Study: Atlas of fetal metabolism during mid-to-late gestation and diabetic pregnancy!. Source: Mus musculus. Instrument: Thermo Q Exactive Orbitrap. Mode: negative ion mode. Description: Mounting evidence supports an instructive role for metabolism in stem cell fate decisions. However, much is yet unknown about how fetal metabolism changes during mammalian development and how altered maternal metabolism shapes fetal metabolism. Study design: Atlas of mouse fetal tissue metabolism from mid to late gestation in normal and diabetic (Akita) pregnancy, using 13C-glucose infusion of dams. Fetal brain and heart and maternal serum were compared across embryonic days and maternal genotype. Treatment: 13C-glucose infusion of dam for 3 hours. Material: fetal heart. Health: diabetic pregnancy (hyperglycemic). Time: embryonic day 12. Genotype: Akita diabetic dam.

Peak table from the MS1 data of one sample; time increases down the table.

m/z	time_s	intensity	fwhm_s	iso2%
106.040	667	7.5e3	17	-
131.081	671	1.2e5	21	-
161.092	671	1.2e4	21	-
173.956	671	1.1e4	276	-
234.157	671	8.1e3	72	-
386.181	671	7.6e3	55	-
206.046	674	1.5e5	443	-
422.086	674	4.8e4	17	-
215.046	674	2.9e4	436	-
152.926	674	2.0e4	123	-
377.141	674	2.0e4	412	-
334.895	674	1.7e4	92	-
312.901	674	1.5e4	96	-
251.040	674	1.3e4	110	-
198.014	674	1.3e4	14	-
126.029	674	1.1e4	31	-
231.914	674	1.1e4	92	-
116.982	674	1.0e4	17	-
185.044	674	9.3e3	140	-
205.050	674	9.3e3	14	-
411.957	674	9.3e3	82	-
156.951	674	7.3e3	52	-
161.008	677	6.4e4	17	-
286.012	677	3.4e4	103	-
253.080	677	1.1e4	130	-
330.879	677	1.0e4	75	-
109.039	677	7.8e3	52	-
223.024	681	2.8e4	17	-
264.908	681	2.2e4	99	-
123.945	681	2.1e4	31	-
182.960	684	1.7e5	48	-
160.891	684	7.9e4	27	-
183.029	684	4.4e4	69	-
226.108	684	1.4e4	427	-
260.851	684	1.3e4	27	-
256.853	684	1.1e4	21	-
174.953	684	8.6e3	82	-
302.844	684	7.9e3	17	-
242.913	684	7.2e3	45	-
285.270	684	6.8e3	69	-
312.849	684	6.8e3	17	-
239.871	688	1.5e5	27	-
242.872	688	1.4e5	27	-
236.870	688	1.4e5	27	-
162.892	688	1.1e5	27	-
159.893	688	7.4e4	27	-
156.893	688	6.8e4	24	-
163.998	688	4.5e4	21	-
158.892	688	4.5e4	27	-
161.893	688	4.4e4	24	-
164.894	688	4.4e4	27	-
262.907	688	2.5e4	103	-
305.993	688	2.2e4	103	-
241.869	688	1.7e4	24	-
306.896	688	1.7e4	99	-
262.852	688	1.5e4	27	-
235.871	688	1.3e4	17	-
259.852	688	1.3e4	24	-
318.847	688	1.2e4	21	-
356.000	688	1.1e4	99	-
316.847	688	1.1e4	24	-
184.874	688	1.1e4	14	-
188.953	688	1.0e4	92	-
315.848	688	9.1e3	17	-
184.943	688	7.9e3	68	-
214.070	688	7.0e3	34	-
429.234	691	1.4e4	28	-
233.102	691	8.3e3	86	-
156.004	695	6.6e4	24	-
367.234	695	1.5e4	24	-
218.030	695	1.5e4	14	-
112.014	695	1.3e4	21	-
347.987	695	1.2e4	96	-
585.045	698	8.4e4	21	-
182.937	698	7.8e4	45	-
601.008	698	6.7e4	21	22
582.035	698	6.0e4	21	-
417.234	698	5.5e4	27	-
173.008	698	5.2e4	17	-
622.990	698	2.8e4	21	-
584.042	698	2.3e4	17	-
607.029	698	1.9e4	14	-
103.919	698	1.6e4	44	-
355.234	698	1.6e4	24	-
289.009	698	1.6e4	17	-
604.018	698	1.5e4	14	-
145.122	698	1.2e4	567	-
187.119	698	1.2e4	21	-
402.994	698	1.2e4	14	-
222.999	698	1.1e4	14	-
644.972	698	8.6e3	17	-
87.019	698	7.0e3	93	-
182.898	701	3.9e4	17	-
184.951	701	2.2e4	34	-
235.024	701	2.0e4	20	-
166.046	701	1.3e4	459	-
76.990	701	7.3e3	93	-
159.113	705	3.8e4	24	-
116.922	705	1.5e4	17	-
182.956	708	7.9e4	254	-
166.013	708	2.4e4	30	-
166.047	708	1.1e4	116	-
415.991	708	1.1e4	82	-
327.984	708	9.2e3	89	-
184.994	708	8.8e3	68	-
421.167	708	7.4e3	61	-
272.921	712	1.3e4	96	-
132.966	712	9.5e3	443	-
234.944	712	8.9e3	65	-
400.866	712	7.9e3	27	-
260.892	712	7.8e3	24	-
179.034	712	7.7e3	24	-
186.932	712	7.5e3	82	-
144.110	712	7.2e3	96	-
328.878	715	2.4e4	96	-
282.905	715	1.1e4	75	-
394.849	715	1.0e4	89	-
290.893	715	9.2e3	23	-
215.055	715	7.8e3	54	-
288.895	715	7.6e3	72	-
196.927	715	7.3e3	27	-
150.001	715	7.1e3	31	-
195.905	719	1.3e5	61	-
192.910	719	4.3e4	64	-
134.893	719	2.6e4	61	-
187.904	719	1.7e4	121	-
485.197	719	1.4e4	24	-
273.883	719	1.3e4	37	-
288.886	719	1.2e4	89	-
156.907	719	1.0e4	30	-
145.982	719	1.0e4	337	-
281.160	719	8.6e3	27	-
280.882	719	8.0e3	27	-
284.866	719	7.8e3	27	-
204.004	719	7.2e3	13	-
194.939	719	7.2e3	55	-
143.914	722	1.9e5	124	-
323.145	722	1.7e5	27	-
178.902	722	5.6e4	74	-
156.920	722	3.7e4	64	-
99.924	722	3.7e4	91	-
144.914	722	2.1e4	124	-
367.109	722	1.8e4	24	-
241.009	722	1.7e4	34	-
280.905	722	1.6e4	96	-
256.890	722	1.3e4	99	-
216.853	722	1.3e4	44	-
312.914	722	1.2e4	96	-
196.894	722	1.2e4	57	-
200.910	722	1.1e4	60	-
330.008	722	1.0e4	72	-
266.928	722	1.0e4	72	-
334.042	722	9.8e3	68	-
260.129	722	9.2e3	452	-
236.886	722	9.1e3	51	-
181.958	722	8.3e3	93	-
350.019	722	8.2e3	75	-
352.894	722	7.5e3	37	-
114.933	725	1.3e5	61	-
118.925	725	7.2e4	58	-
345.127	725	4.9e4	27	-
138.909	725	4.8e4	58	-
246.929	725	4.6e4	100	-
294.903	725	3.2e4	100	-
244.874	725	2.2e4	44	-
258.891	725	1.8e4	99	-
172.885	725	1.5e4	34	-
166.076	725	1.4e4	228	-
200.941	725	1.3e4	439	-
266.010	725	1.2e4	422	-
214.933	725	1.1e4	92	-
305.971	725	1.1e4	44	-
212.877	725	1.0e4	44	-
278.850	725	9.1e3	20	-
418.024	725	8.2e3	78	-
201.980	725	8.0e3	27	-
440.006	725	7.0e3	37	-
272.883	728	4.8e4	58	-
182.930	728	4.5e4	27	-
196.902	728	2.6e4	64	-
116.914	728	2.3e4	37	-
141.920	728	1.2e4	111	-
314.885	728	9.3e3	82	-
184.926	728	8.8e3	75	-
160.964	728	8.4e3	44	-
248.927	728	8.3e3	79	-
178.071	728	7.6e3	24	-
116.943	732	2.0e4	34	-
355.097	732	1.5e4	422	-
116.961	732	1.4e4	57	-
327.953	732	1.2e4	34	-
166.060	732	1.2e4	252	-
116.932	735	1.4e4	34	-
320.895	735	1.1e4	107	-
142.086	735	1.0e4	527	-
242.103	735	7.8e3	54	-
156.951	735	7.2e3	30	-
210.003	739	5.1e4	21	-
112.003	739	2.5e4	27	-
183.988	739	1.6e4	24	-
169.122	739	9.2e3	50	-
75.993	739	7.6e3	27	-
184.988	742	2.7e4	94	-
316.889	742	2.5e4	67	-
328.016	742	2.2e4	71	-
230.075	742	1.9e4	20	-
83.993	742	8.6e3	107	-
163.075	742	7.4e3	88	-
198.987	746	9.5e4	20	-
182.955	746	7.2e4	262	-
334.141	746	4.1e4	27	-
351.009	746	3.3e4	34	-
309.052	746	3.2e4	34	-
331.183	746	2.4e4	20	-
269.060	746	2.0e4	27	-
440.105	746	1.7e4	34	-
269.023	746	1.6e4	74	-
396.165	746	1.4e4	27	-
307.028	746	1.3e4	20	-
281.021	746	1.2e4	24	-
144.966	746	1.2e4	494	-
361.150	746	1.1e4	395	-
397.018	746	1.1e4	27	-
235.181	746	1.1e4	439	-
372.999	746	1.1e4	24	-
386.181	746	1.0e4	40	-
262.144	746	9.5e3	190	-
185.044	746	8.5e3	44	-
215.092	746	8.0e3	54	-
185.089	749	2.0e5	24	-
313.185	749	1.6e5	24	-
265.056	749	9.6e4	24	-
219.065	749	9.1e4	27	-
115.919	749	8.8e4	20	-
229.080	749	8.6e4	30	-
285.037	749	6.6e4	30	-
291.054	749	6.1e4	30	-
251.062	749	6.1e4	24	-
245.023	749	5.6e4	20	-
223.087	749	5.1e4	34	-
269.072	749	4.4e4	27	-
243.080	749	3.7e4	30	-
357.026	749	3.6e4	30	-
287.038	749	3.3e4	30	-
356.185	749	3.2e4	24	-
319.062	749	2.7e4	20	-
263.080	749	2.5e4	34	-
419.149	749	2.4e4	17	-
374.133	749	2.3e4	30	-
413.131	749	2.3e4	17	-
234.004	749	2.2e4	17	-
293.175	749	2.1e4	425	-
353.177	749	1.8e4	13	-
212.088	749	1.8e4	30	-
453.124	749	1.8e4	20	-
351.182	749	1.7e4	17	-
201.032	749	1.7e4	20	-
100.932	749	1.6e4	20	-
258.920	749	1.6e4	125	-
371.175	749	1.6e4	13	-
327.031	749	1.6e4	34	-
347.160	749	1.5e4	17	-
289.059	749	1.5e4	34	-
241.085	749	1.4e4	17	-
252.081	749	1.3e4	24	-
267.036	749	1.3e4	20	-
301.064	749	1.3e4	23	-
329.051	749	1.3e4	24	-
206.008	749	1.2e4	17	-
417.153	749	1.2e4	17	-
433.143	749	1.2e4	17	-
337.185	749	1.1e4	27	-
146.094	749	1.1e4	17	-
164.034	749	1.1e4	204	-
306.997	749	1.0e4	13	-
285.016	749	9.7e3	13	-
321.013	749	9.4e3	30	-
248.079	749	7.9e3	98	-
143.081	749	7.1e3	20	-
203.088	752	8.0e4	30	-
198.953	752	5.7e4	124	-
183.029	752	4.8e4	44	-
188.993	752	2.4e4	27	-
238.912	752	2.2e4	60	-
519.095	752	1.1e4	13	-
205.085	752	1.1e4	27	-
116.932	752	9.3e3	37	-
85.003	752	8.5e3	74	-
393.002	752	8.4e3	27	-
341.057	752	8.1e3	23	-
462.149	752	7.7e3	20	-
320.061	756	5.9e4	17	-
182.980	756	2.9e4	57	-
137.939	756	2.6e4	578	-
160.934	756	2.2e4	60	-
391.001	756	1.7e4	34	-
342.043	756	1.6e4	17	-
116.919	756	1.0e4	57	-
276.931	759	1.4e4	111	-
349.045	759	1.4e4	34	-
141.054	759	7.1e3	54	-
220.935	762	3.3e4	152	-
306.166	762	2.0e4	23	-
244.165	762	1.1e4	23	-
237.907	762	1.0e4	23	-
160.968	766	2.0e4	122	-
240.143	766	1.1e4	507	-
138.986	769	2.8e4	124	-
298.913	769	1.7e4	145	-
199.953	769	8.0e3	33	-
149.059	769	6.9e3	20	-
334.895	769	6.8e3	13	-
341.191	772	1.9e4	20	-
164.983	772	1.8e4	91	-
197.957	772	1.4e4	125	-
163.986	772	8.4e3	60	-
313.021	776	8.2e3	17	-
384.191	779	7.2e4	30	-
225.998	779	1.6e4	17	-
182.009	779	1.6e4	13	-
173.130	779	1.4e4	20	-
337.026	779	1.2e4	26	-
317.024	779	1.1e4	26	-
251.052	779	1.0e4	30	-
222.084	779	8.9e3	23	-
144.110	779	7.4e3	70	-
116.078	779	7.4e3	43	-
97.039	779	7.3e3	166	-
131.081	782	1.7e5	26	-
235.078	782	1.2e5	30	-
369.197	782	1.0e5	20	-
182.935	782	8.7e4	60	-
279.068	782	7.3e4	30	-
182.987	782	7.1e4	30	-
362.147	782	5.8e4	30	-
229.061	782	5.8e4	26	-
293.063	782	5.3e4	26	-
178.059	782	5.3e4	30	-
257.086	782	5.3e4	23	-
347.215	782	5.0e4	20	-
213.083	782	4.1e4	30	-
271.081	782	4.1e4	26	-
295.033	782	4.1e4	30	-
174.101	782	3.8e4	23	-
253.076	782	3.7e4	23	-
391.179	782	3.3e4	20	-
251.093	782	2.8e4	30	-
225.003	782	2.8e4	20	-
315.044	782	2.5e4	30	-
335.025	782	2.5e4	30	-
211.059	782	2.5e4	30	-
156.077	782	1.8e4	26	-
385.032	782	1.4e4	26	-
384.129	782	1.4e4	26	-
295.042	782	1.2e4	23	-
406.173	782	1.2e4	23	-
112.936	782	1.2e4	36	-
475.161	782	1.2e4	17	-
273.076	782	1.1e4	23	-
391.166	782	1.0e4	13	-
400.996	782	1.0e4	26	-
365.191	782	1.0e4	17	-
329.071	782	9.5e3	20	-
407.013	782	9.0e3	33	-
262.076	782	8.6e3	13	-
580.284	782	7.5e3	13	-
137.990	782	7.5e3	57	-
301.050	786	7.6e4	30	-
184.933	786	2.7e4	80	-
319.048	786	1.9e4	33	-
341.042	786	1.4e4	33	-
104.999	786	1.0e4	156	-
291.086	786	1.0e4	23	-
184.951	789	1.9e4	54	-
196.975	789	1.2e4	16	-
331.009	789	8.3e3	20	-
330.038	789	7.9e3	44	-
156.938	789	7.0e3	17	-
326.187	789	6.8e3	46	-
209.008	792	4.2e4	20	-
317.873	795	2.9e4	23	-
182.998	795	2.5e4	30	-
219.939	795	1.0e4	118	-
126.055	799	9.0e3	422	-
153.066	802	1.1e4	34	-
240.889	802	8.1e3	212	-
260.929	805	1.3e4	114	-
238.888	805	1.2e4	56	-
94.992	809	1.8e5	128	-
214.070	809	6.9e3	34	-
185.117	812	1.2e4	545	-
106.040	812	9.5e3	30	-
187.119	816	2.0e5	24	-
209.101	816	3.9e4	24	-
182.981	816	2.4e4	40	-
249.094	816	8.4e3	17	-
315.065	816	8.3e3	14	-
293.083	816	7.6e3	21	-
248.079	816	7.5e3	27	-
307.079	816	7.5e3	17	-
